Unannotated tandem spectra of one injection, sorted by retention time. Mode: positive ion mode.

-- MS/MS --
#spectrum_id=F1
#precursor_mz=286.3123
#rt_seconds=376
104.1065 <100.0>
184.0758 <75.4>
112.9916 <59.9>
180.9604 <44.1>
125.0023 <40.6>
154.9433 <38.0>
136.9332 <35.0>
216.9819 <34.8>
268.3027 <33.4>
118.9217 <33.1>
131.0034 <26.1>
163.0148 <23.1>
162.9486 <19.2>
210.9692 <18.5>

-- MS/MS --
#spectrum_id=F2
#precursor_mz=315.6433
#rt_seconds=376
184.0725 <100.0>
104.1044 <61.9>
237.9940 <45.7>
112.9930 <45.1>
158.0410 <38.7>
254.9952 <38.1>
212.2388 <36.5>
109.1019 <34.0>
226.0128 <33.0>
313.2387 <33.0>
296.0635 <31.1>
240.1045 <30.2>
123.1200 <29.5>
224.1061 <24.8>

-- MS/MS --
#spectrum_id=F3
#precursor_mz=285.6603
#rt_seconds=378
184.0730 <100.0>
268.3008 <65.7>
210.9694 <31.2>
226.0197 <30.1>
216.9785 <29.8>
130.9991 <27.5>
136.9287 <27.5>
280.9370 <27.5>
244.9220 <27.0>
137.0071 <22.5>
158.0460 <20.8>
167.0502 <20.8>
112.9928 <19.7>
263.9297 <19.7>

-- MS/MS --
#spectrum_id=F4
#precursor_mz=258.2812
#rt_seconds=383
236.9537 <100.0>
118.9236 <48.6>
154.9430 <48.1>
234.9408 <44.0>
216.9385 <43.6>
254.9607 <40.7>
201.9992 <35.3>
162.9447 <33.6>
200.9268 <31.5>
239.2729 <30.7>
252.9607 <29.1>
248.9083 <27.4>
235.9658 <26.6>
112.9885 <26.1>

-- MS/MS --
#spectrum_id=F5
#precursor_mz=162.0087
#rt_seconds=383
133.9800 <100.0>
135.1037 <54.0>
131.0629 <33.5>
142.9880 <31.6>
106.0680 <28.8>
94.0626 <27.9>
145.0741 <27.4>
134.0969 <27.0>
148.1068 <26.5>
105.0008 <24.6>
104.0079 <23.7>
115.9717 <23.7>
147.0888 <23.7>
149.1209 <22.8>

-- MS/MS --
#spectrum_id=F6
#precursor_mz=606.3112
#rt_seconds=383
104.1062 <100.0>
504.2784 <43.2>
606.3174 <42.8>
505.2879 <38.8>
560.3079 <34.2>
229.9605 <26.3>
475.2069 <26.3>
502.2475 <25.5>
522.2969 <24.8>
377.1232 <24.5>
540.3247 <23.4>
475.2388 <23.0>
283.1663 <21.9>
433.8931 <21.9>

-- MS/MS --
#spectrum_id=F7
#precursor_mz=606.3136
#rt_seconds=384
104.1071 <100.0>
504.2780 <41.6>
560.3083 <35.2>
606.3129 <25.0>
505.2819 <16.2>
561.3128 <14.4>
457.2015 <13.6>
446.2132 <12.5>
457.7146 <12.4>
501.2256 <11.5>
509.7650 <10.6>
445.2012 <10.1>
314.0677 <10.0>
508.7450 <9.6>

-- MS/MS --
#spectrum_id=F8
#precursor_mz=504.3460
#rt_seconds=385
445.2730 <100.0>
104.1079 <46.3>
446.2747 <43.4>
146.9824 <27.4>
459.2460 <19.3>
365.3051 <13.2>
105.1133 <12.3>
314.2786 <10.0>
460.2495 <9.7>
447.2801 <9.1>
240.9197 <7.7>
291.1455 <7.0>
262.0965 <6.9>
312.9218 <6.8>

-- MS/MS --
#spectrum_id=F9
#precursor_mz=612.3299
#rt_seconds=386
485.2682 <100.0>
544.3449 <84.3>
104.1064 <46.3>
420.8144 <28.7>
262.0900 <27.1>
496.8218 <20.1>
442.9608 <18.7>
545.3499 <18.7>
257.9918 <17.9>
484.1676 <17.6>
546.3642 <16.8>
378.1752 <16.3>
486.2708 <16.0>
525.2666 <15.4>

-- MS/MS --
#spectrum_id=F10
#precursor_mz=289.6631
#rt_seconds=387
184.0753 <100.0>
180.9561 <46.2>
240.1018 <45.2>
112.9914 <44.7>
125.0055 <44.2>
237.9926 <42.7>
170.9648 <39.1>
203.9158 <37.1>
280.7635 <36.0>
104.1074 <35.5>
141.9617 <34.5>
252.9642 <33.5>
176.9388 <33.0>
233.9159 <33.0>

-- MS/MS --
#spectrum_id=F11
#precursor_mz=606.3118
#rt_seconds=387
104.1074 <100.0>
560.3000 <46.9>
606.3176 <43.0>
504.2763 <37.6>
105.1130 <26.9>
497.1590 <26.2>
282.0388 <23.7>
360.1433 <23.7>
548.3529 <22.6>
592.8029 <22.2>
462.6521 <21.5>
106.1131 <21.1>
512.2664 <20.4>
339.2338 <20.1>

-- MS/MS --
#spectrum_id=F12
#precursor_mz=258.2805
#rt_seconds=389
236.9500 <100.0>
200.9273 <76.4>
252.9492 <46.0>
218.9386 <38.4>
198.9209 <31.6>
205.9158 <29.7>
194.9813 <27.4>
102.0565 <26.6>
140.9581 <25.5>
201.9115 <24.7>
234.9763 <24.3>
221.9315 <24.0>
234.9406 <23.2>
136.9362 <22.8>

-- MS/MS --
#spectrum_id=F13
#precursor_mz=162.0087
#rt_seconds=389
120.0796 <100.0>
135.1036 <100.0>
134.0977 <75.0>
133.9826 <71.4>
91.0604 <52.7>
124.9766 <52.7>
101.9479 <51.8>
105.0762 <51.8>
142.9856 <50.9>
107.0727 <49.1>
116.9296 <44.7>
106.9594 <42.8>
138.9686 <40.2>
145.0779 <39.3>

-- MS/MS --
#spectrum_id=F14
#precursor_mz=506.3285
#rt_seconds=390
365.3062 <100.0>
104.1077 <71.9>
445.2717 <57.8>
184.0712 <55.6>
458.1640 <51.9>
137.0514 <46.7>
349.2365 <43.7>
350.8600 <43.7>
142.0234 <43.0>
370.8860 <43.0>
274.8953 <41.5>
334.3215 <40.7>
460.1917 <40.7>
137.1329 <40.0>

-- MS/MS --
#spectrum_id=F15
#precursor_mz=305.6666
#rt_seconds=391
269.9221 <100.0>
270.9204 <56.9>
167.0386 <55.3>
240.0308 <54.5>
281.8784 <52.1>
275.1396 <51.2>
223.0744 <50.4>
205.9129 <49.6>
283.1228 <49.6>
241.9312 <48.8>
260.9861 <48.0>
262.9349 <48.0>
233.9067 <47.2>
192.9385 <46.4>

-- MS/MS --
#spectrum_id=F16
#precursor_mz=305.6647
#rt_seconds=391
184.0745 <100.0>
269.9157 <94.2>
272.2586 <94.2>
244.8961 <91.4>
271.9369 <89.9>
289.1826 <89.9>
255.9213 <88.4>
158.0395 <87.0>
244.9180 <85.5>
180.9561 <81.2>
200.9258 <78.3>
213.8822 <78.3>
112.9906 <76.8>
136.9326 <76.8>

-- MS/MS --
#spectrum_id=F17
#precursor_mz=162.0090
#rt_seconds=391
146.0802 <100.0>
142.9880 <91.9>
133.9770 <76.5>
115.0541 <51.0>
115.9696 <43.6>
132.0787 <43.6>
124.9789 <42.3>
97.9666 <38.9>
96.0378 <37.6>
147.0816 <36.2>
135.1047 <35.6>
106.9635 <34.9>
138.9662 <34.9>
146.1057 <34.9>

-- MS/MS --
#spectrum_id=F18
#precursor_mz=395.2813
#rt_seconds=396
395.2823 <100.0>
377.9004 <78.9>
269.1054 <67.5>
254.1954 <66.7>
335.1954 <59.3>
248.8392 <56.9>
302.9062 <56.1>
291.9134 <55.3>
303.8955 <54.5>
162.0365 <53.7>
361.0201 <51.2>
313.2140 <50.4>
212.9169 <49.6>
263.8845 <49.6>

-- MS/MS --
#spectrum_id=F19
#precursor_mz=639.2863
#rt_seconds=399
639.2802 <100.0>
477.2432 <50.0>
146.9827 <44.4>
410.8513 <44.4>
329.9618 <41.3>
134.9995 <38.1>
393.1474 <38.1>
104.1115 <36.9>
502.7615 <36.9>
392.1536 <36.3>
471.2878 <35.0>
504.3470 <35.0>
270.3213 <33.7>
540.9772 <33.1>

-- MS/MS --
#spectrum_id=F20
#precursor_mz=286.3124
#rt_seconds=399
216.9229 <100.0>
136.9351 <73.7>
198.9087 <68.4>
201.8917 <52.6>
190.9643 <48.0>
276.9913 <45.4>
252.9594 <40.8>
206.8851 <40.1>
118.9231 <38.8>
139.0037 <37.5>
214.9371 <36.8>
230.9726 <34.9>
280.9370 <33.5>
198.9334 <32.9>

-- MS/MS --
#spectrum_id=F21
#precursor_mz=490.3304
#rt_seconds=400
318.3215 <100.0>
419.1767 <93.2>
401.1659 <90.6>
488.3344 <70.9>
446.8521 <64.9>
416.2868 <60.7>
451.3016 <59.0>
380.9980 <57.3>
240.9259 <55.6>
354.9576 <55.6>
109.1004 <54.7>
384.8769 <53.9>
324.8482 <52.1>
438.1944 <52.1>

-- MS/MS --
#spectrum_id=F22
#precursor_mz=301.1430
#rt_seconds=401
118.9222 <100.0>
248.9429 <88.1>
212.9305 <80.7>
205.0856 <67.0>
196.9091 <63.3>
230.9319 <63.3>
215.8893 <60.5>
228.9812 <56.9>
254.9480 <55.0>
195.9050 <53.2>
255.9818 <53.2>
223.9016 <52.3>
175.1458 <51.4>
269.9222 <51.4>

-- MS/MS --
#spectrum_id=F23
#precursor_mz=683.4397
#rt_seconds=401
683.4397 <100.0>
604.8173 <8.5>
580.8611 <8.0>
597.7460 <7.1>
532.3557 <6.8>
173.0712 <6.7>
583.7330 <6.7>
402.2240 <6.1>
524.7650 <6.0>
681.2669 <6.0>
133.0916 <5.4>
576.8151 <5.2>
617.0708 <5.1>
603.7703 <5.0>

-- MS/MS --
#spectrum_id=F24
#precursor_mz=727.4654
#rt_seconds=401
727.4672 <100.0>
184.0723 <18.3>
544.5167 <17.6>
668.4891 <16.2>
723.4894 <12.4>
489.5690 <12.2>
564.2844 <12.2>
597.7947 <11.6>
546.2764 <11.2>
542.4919 <10.8>
669.5175 <10.0>
499.8251 <9.8>
724.5176 <9.8>
134.0923 <9.5>

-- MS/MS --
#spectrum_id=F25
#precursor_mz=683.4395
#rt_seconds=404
683.4424 <100.0>
537.7141 <23.6>
518.9637 <23.3>
587.2436 <22.6>
532.7874 <20.5>
403.2105 <19.4>
499.8162 <19.4>
681.4124 <19.4>
177.1612 <18.4>
200.1366 <18.4>
519.0907 <18.4>
209.0750 <18.1>
562.2675 <17.7>
599.4990 <17.7>

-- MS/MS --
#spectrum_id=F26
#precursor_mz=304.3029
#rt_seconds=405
304.3023 <100.0>
136.9329 <16.0>
154.9418 <13.3>
172.9542 <11.0>
192.9580 <9.7>
198.9116 <8.8>
212.2379 <7.1>
228.9826 <6.1>
269.9288 <5.0>
271.9214 <4.9>
164.9783 <4.8>
184.0709 <4.7>
258.9164 <4.7>
260.9121 <4.7>

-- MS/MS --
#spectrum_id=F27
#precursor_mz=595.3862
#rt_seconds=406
595.3872 <100.0>
184.0726 <14.4>
455.7178 <11.4>
104.1033 <10.9>
592.2700 <10.8>
122.0680 <10.3>
523.7761 <9.8>
450.8366 <9.3>
405.1911 <8.5>
220.9542 <8.4>
310.9042 <7.9>
526.2834 <7.9>
465.2314 <7.8>
505.2726 <7.8>

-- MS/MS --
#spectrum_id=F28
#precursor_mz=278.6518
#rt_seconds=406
245.0916 <100.0>
228.9837 <82.9>
170.9570 <81.2>
240.9011 <72.7>
228.9295 <70.9>
134.0346 <64.1>
174.9572 <63.2>
240.1107 <61.5>
172.0647 <60.7>
181.0739 <59.0>
215.0596 <58.1>
132.0444 <57.3>
229.9545 <56.4>
210.9707 <54.7>

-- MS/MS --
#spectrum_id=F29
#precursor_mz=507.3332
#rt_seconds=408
507.3339 <100.0>
391.8857 <12.1>
323.8733 <10.3>
346.0045 <9.4>
330.3885 <9.3>
367.3196 <9.2>
413.7730 <8.6>
504.3604 <8.6>
343.8423 <8.4>
173.0215 <8.0>
363.0005 <7.7>
426.8249 <7.3>
394.8777 <7.0>
458.8415 <6.9>

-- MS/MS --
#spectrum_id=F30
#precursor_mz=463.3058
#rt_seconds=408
463.3063 <100.0>
184.0804 <11.3>
354.8826 <11.3>
307.3282 <11.0>
321.8671 <10.1>
376.2039 <9.4>
441.7636 <9.4>
320.8575 <9.3>
99.9862 <9.0>
374.8772 <9.0>
144.0084 <8.8>
352.8535 <8.8>
388.8893 <8.8>
107.9724 <8.7>

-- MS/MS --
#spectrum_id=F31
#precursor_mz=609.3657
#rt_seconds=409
609.3625 <100.0>
466.8009 <33.3>
502.7794 <31.8>
236.9880 <26.6>
606.4332 <26.6>
562.3099 <26.0>
470.1436 <25.5>
155.0058 <25.0>
474.8242 <25.0>
301.0318 <24.0>
199.1047 <22.9>
526.2934 <22.9>
564.7856 <22.4>
607.4435 <22.4>

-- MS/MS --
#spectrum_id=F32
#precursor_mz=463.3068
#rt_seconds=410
463.3064 <100.0>
172.0673 <34.8>
253.1589 <34.4>
339.2264 <29.1>
269.8961 <28.6>
354.0395 <28.6>
133.0847 <27.3>
321.8493 <27.3>
215.0918 <26.9>
363.9680 <26.0>
193.0574 <25.1>
234.8574 <25.1>
136.9326 <24.7>
451.2297 <23.8>

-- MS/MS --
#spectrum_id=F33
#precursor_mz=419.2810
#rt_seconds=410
419.2827 <100.0>
364.8684 <44.7>
316.8878 <38.0>
346.8306 <37.5>
366.8822 <34.1>
410.3150 <33.2>
277.0808 <30.8>
341.2675 <30.8>
125.0011 <30.3>
246.8841 <29.8>
290.8976 <29.3>
110.9793 <28.9>
359.8676 <28.4>
240.9228 <27.9>

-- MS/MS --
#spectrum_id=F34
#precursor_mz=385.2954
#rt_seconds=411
385.2977 <100.0>
216.9580 <12.7>
217.1174 <12.1>
265.9771 <11.2>
188.9127 <11.0>
300.8903 <10.8>
322.0528 <10.6>
324.3182 <10.6>
268.8704 <10.1>
243.8570 <9.9>
249.9330 <9.3>
274.0842 <9.3>
118.9179 <9.1>
225.0645 <9.0>

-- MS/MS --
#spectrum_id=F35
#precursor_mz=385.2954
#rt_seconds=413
385.2969 <100.0>
270.8877 <19.5>
331.9060 <15.0>
196.9985 <13.7>
322.1385 <13.3>
258.0461 <12.9>
289.8937 <12.5>
312.9147 <12.5>
338.8893 <12.5>
284.1551 <12.3>
340.9110 <12.1>
378.9457 <11.9>
156.9420 <11.6>
267.9151 <11.6>

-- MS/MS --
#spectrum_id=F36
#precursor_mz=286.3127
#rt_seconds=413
226.9224 <100.0>
232.9125 <86.1>
269.9288 <66.1>
268.8867 <60.0>
184.0696 <59.1>
229.0680 <55.7>
260.9443 <54.8>
260.9121 <51.3>
182.9400 <50.4>
246.9404 <46.9>
198.9082 <46.1>
237.0922 <45.2>
113.0562 <44.3>
212.9111 <42.6>

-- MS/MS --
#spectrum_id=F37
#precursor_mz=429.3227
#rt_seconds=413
429.3214 <100.0>
370.8838 <39.5>
335.8333 <28.1>
204.0153 <27.3>
162.9447 <26.9>
240.0925 <26.9>
310.9323 <26.9>
156.1345 <26.5>
312.8795 <26.5>
329.4017 <25.6>
301.9752 <24.8>
140.1417 <24.4>
262.9058 <23.5>
158.9640 <23.1>

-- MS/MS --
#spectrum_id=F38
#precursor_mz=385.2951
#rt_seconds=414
303.1788 <100.0>
385.2967 <93.8>
339.2245 <83.1>
207.1342 <73.2>
347.9063 <66.9>
329.8823 <62.5>
321.2155 <61.6>
228.1262 <60.7>
269.9190 <58.9>
303.8803 <58.9>
219.1062 <57.1>
285.1826 <56.2>
300.1347 <56.2>
294.9168 <52.7>

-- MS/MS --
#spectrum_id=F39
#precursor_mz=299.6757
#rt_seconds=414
230.9255 <100.0>
255.9882 <86.7>
204.9353 <83.3>
242.9039 <75.5>
136.9303 <67.8>
208.0030 <67.8>
182.9816 <66.7>
192.9579 <66.7>
118.9179 <64.5>
236.9849 <64.5>
253.9353 <62.2>
152.9535 <61.1>
184.0723 <61.1>
176.9335 <56.7>

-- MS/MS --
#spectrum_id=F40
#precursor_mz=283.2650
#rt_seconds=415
107.0858 <100.0>
93.0701 <61.9>
104.1066 <59.2>
125.1012 <50.0>
249.9330 <49.3>
250.9250 <49.3>
136.9326 <48.7>
176.9017 <48.7>
95.0867 <47.4>
269.9208 <45.4>
210.9670 <44.1>
154.9413 <42.8>
232.9125 <42.8>
174.9442 <41.5>

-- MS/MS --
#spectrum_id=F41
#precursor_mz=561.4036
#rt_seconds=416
561.4005 <100.0>
472.8228 <31.1>
275.0801 <29.1>
373.8260 <29.1>
104.1090 <28.7>
312.8795 <28.3>
523.3116 <26.3>
300.8903 <23.5>
324.2423 <23.5>
352.0427 <23.5>
345.2534 <22.3>
372.2807 <21.1>
394.8777 <20.7>
184.0750 <19.5>

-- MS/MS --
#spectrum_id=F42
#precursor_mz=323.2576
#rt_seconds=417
118.9179 <100.0>
315.9284 <97.1>
186.2215 <81.6>
254.9289 <59.6>
212.9256 <53.7>
207.0540 <50.0>
260.9089 <47.8>
214.9342 <47.1>
140.9227 <46.3>
216.8935 <44.1>
154.9385 <43.4>
189.9590 <42.7>
193.9988 <41.2>
241.2534 <41.2>

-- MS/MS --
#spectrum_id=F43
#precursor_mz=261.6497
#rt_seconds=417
236.9482 <100.0>
200.9275 <84.5>
238.9486 <61.4>
218.9396 <49.3>
203.0641 <38.6>
254.9592 <38.6>
221.9261 <37.7>
115.9696 <34.3>
202.9479 <31.9>
167.9182 <30.9>
152.9535 <27.5>
202.1435 <27.5>
202.9240 <27.1>
226.9074 <26.6>

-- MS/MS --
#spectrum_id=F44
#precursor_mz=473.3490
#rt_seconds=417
473.3477 <100.0>
359.6902 <9.8>
201.0640 <9.2>
286.8352 <8.3>
299.8969 <7.7>
450.8493 <7.5>
310.9147 <7.4>
429.8689 <6.8>
318.2036 <6.6>
204.1148 <6.2>
199.1019 <6.1>
353.1264 <6.1>
360.8764 <6.0>
285.2801 <5.9>

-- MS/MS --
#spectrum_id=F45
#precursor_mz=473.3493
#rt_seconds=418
473.3452 <100.0>
351.1433 <12.9>
336.8809 <12.0>
116.1089 <11.5>
404.9628 <11.5>
396.8655 <11.1>
364.1920 <10.4>
200.0641 <10.3>
192.9606 <9.9>
390.8620 <9.9>
342.8318 <9.7>
375.8643 <9.7>
312.1372 <9.6>
385.0995 <9.6>

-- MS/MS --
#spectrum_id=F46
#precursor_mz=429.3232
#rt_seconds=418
429.3233 <100.0>
312.2954 <11.8>
311.2955 <11.5>
389.8711 <10.5>
214.9225 <10.2>
140.1465 <9.1>
335.8589 <8.5>
158.9705 <7.9>
162.9462 <7.9>
198.9699 <7.9>
343.1894 <7.9>
315.3486 <7.7>
347.8877 <7.7>
385.0370 <7.7>

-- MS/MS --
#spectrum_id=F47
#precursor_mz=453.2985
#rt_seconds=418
453.2969 <100.0>
414.8628 <16.7>
415.1952 <16.4>
401.1869 <16.0>
333.8849 <15.5>
372.8954 <15.5>
336.8736 <14.8>
338.8749 <14.6>
376.8604 <14.6>
316.8878 <14.4>
403.3703 <14.4>
339.2247 <14.1>
407.4376 <14.1>
366.9165 <13.9>

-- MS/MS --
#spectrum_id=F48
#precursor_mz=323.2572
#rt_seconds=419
290.9037 <100.0>
242.9039 <69.0>
306.9027 <66.7>
187.0218 <57.1>
250.9314 <51.6>
166.9345 <50.8>
136.9349 <49.2>
183.0450 <49.2>
309.1451 <47.6>
154.9513 <46.8>
160.9262 <43.7>
206.9280 <43.7>
189.1261 <42.1>
244.9211 <41.3>

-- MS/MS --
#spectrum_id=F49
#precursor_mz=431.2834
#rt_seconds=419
431.2804 <100.0>
429.3238 <83.8>
311.2971 <35.1>
276.8920 <17.0>
368.8710 <14.3>
297.9081 <13.4>
312.3014 <12.3>
313.2387 <11.7>
289.8700 <10.2>
331.2102 <10.2>
130.0532 <9.9>
262.9155 <9.3>
301.8853 <9.3>
368.9168 <9.3>

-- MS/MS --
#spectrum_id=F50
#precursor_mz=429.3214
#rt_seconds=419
311.2960 <100.0>
429.3203 <52.5>
196.0973 <15.1>
300.8645 <14.5>
332.3920 <14.5>
368.8672 <13.5>
233.0765 <13.1>
312.9141 <12.5>
163.0184 <12.1>
297.2867 <12.1>
387.1840 <11.9>
367.0500 <11.5>
104.1089 <11.3>
332.2070 <11.3>

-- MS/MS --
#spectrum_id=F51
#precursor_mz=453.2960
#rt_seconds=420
453.2976 <100.0>
227.1503 <33.9>
272.1404 <31.7>
395.7483 <29.0>
403.9421 <28.5>
338.9076 <27.1>
370.8810 <27.1>
395.2535 <27.1>
450.7859 <27.1>
373.7682 <25.3>
413.3198 <24.4>
97.1057 <23.5>
343.2078 <23.1>
415.2682 <22.6>

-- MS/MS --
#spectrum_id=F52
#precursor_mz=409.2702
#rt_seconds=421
409.2670 <100.0>
407.3171 <50.9>
359.2532 <50.0>
388.8976 <47.3>
354.1968 <33.8>
232.9368 <31.5>
363.2318 <31.5>
311.8348 <29.7>
133.0870 <28.8>
184.0750 <28.8>
352.8820 <28.8>
311.9122 <28.4>
334.8639 <27.9>
298.3170 <27.0>

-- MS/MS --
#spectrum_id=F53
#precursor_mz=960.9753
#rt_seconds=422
237.1261 <100.0>
555.2485 <76.6>
341.2418 <68.5>
447.1888 <62.2>
907.9970 <60.4>
833.1623 <59.5>
120.0840 <56.7>
547.2629 <55.9>
897.5565 <52.2>
476.1435 <51.4>
364.0250 <50.4>
498.2601 <50.4>
732.7584 <48.7>
783.7001 <48.7>

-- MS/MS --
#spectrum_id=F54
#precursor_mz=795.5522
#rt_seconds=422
795.5466 <100.0>
184.0761 <54.8>
792.5893 <34.1>
767.7531 <33.2>
547.8171 <30.4>
524.8060 <30.0>
221.1436 <28.6>
220.1001 <26.7>
660.7903 <25.3>
684.7153 <24.9>
781.9349 <24.9>
144.9844 <24.4>
607.5809 <22.6>
666.2654 <22.6>

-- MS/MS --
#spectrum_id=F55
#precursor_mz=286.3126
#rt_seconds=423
136.9316 <100.0>
154.9381 <84.9>
155.0270 <52.5>
252.9443 <52.5>
97.0096 <46.8>
190.9340 <44.6>
258.9773 <44.6>
111.0799 <43.2>
178.9351 <43.2>
198.9162 <42.5>
270.9237 <42.5>
118.9197 <41.7>
232.9429 <41.7>
170.9518 <38.8>

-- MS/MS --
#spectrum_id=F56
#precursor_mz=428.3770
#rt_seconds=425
144.1028 <100.0>
369.2940 <60.9>
226.9584 <54.2>
162.1125 <50.4>
276.9062 <49.6>
360.8348 <49.6>
368.8901 <49.6>
312.9109 <48.9>
428.3762 <48.9>
300.1347 <47.4>
331.8697 <47.4>
217.9734 <46.6>
366.8822 <46.6>
99.1204 <45.9>

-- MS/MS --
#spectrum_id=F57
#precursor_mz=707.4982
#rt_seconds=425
707.4974 <100.0>
184.0750 <93.4>
125.0056 <8.0>
185.0809 <7.6>
350.8860 <7.2>
612.7279 <7.2>
619.6541 <7.2>
482.8198 <7.0>
692.7429 <7.0>
186.0840 <6.7>
524.8288 <6.7>
668.7334 <6.7>
705.5301 <6.5>
617.1845 <6.1>

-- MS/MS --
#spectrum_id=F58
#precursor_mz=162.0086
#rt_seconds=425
135.1055 <100.0>
115.9696 <47.1>
106.9656 <46.4>
116.9339 <45.7>
132.0810 <45.7>
134.0979 <45.7>
138.9521 <45.0>
101.9497 <42.1>
146.0826 <42.1>
118.0665 <39.3>
119.0633 <37.1>
131.0446 <37.1>
134.9451 <37.1>
120.0905 <32.9>

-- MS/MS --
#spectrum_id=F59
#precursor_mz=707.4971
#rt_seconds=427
184.0746 <100.0>
707.4871 <44.4>
185.0791 <18.4>
668.6717 <14.9>
227.9579 <13.1>
353.4032 <12.7>
350.8823 <12.3>
474.8069 <11.8>
186.0840 <11.4>
648.7516 <11.2>
567.8072 <10.3>
646.0728 <9.8>
656.6121 <9.8>
567.2240 <9.4>

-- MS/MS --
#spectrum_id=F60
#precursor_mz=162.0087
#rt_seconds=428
115.9709 <100.0>
116.9317 <87.8>
146.0839 <86.3>
120.0840 <83.2>
135.1091 <77.9>
134.9471 <65.6>
118.0751 <53.4>
131.0834 <48.9>
147.0961 <47.3>
105.0436 <45.0>
106.0668 <44.3>
108.0862 <42.0>
117.0609 <41.2>
140.0310 <40.5>

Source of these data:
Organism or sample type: Homo sapiens
Mass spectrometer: maXis
Extract: ethyl acetate then methanol
Material: sputum
Method: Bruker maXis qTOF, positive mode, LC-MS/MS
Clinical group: cystic fibrosis
Title: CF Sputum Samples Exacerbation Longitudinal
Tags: cystic fibrosis, sputum
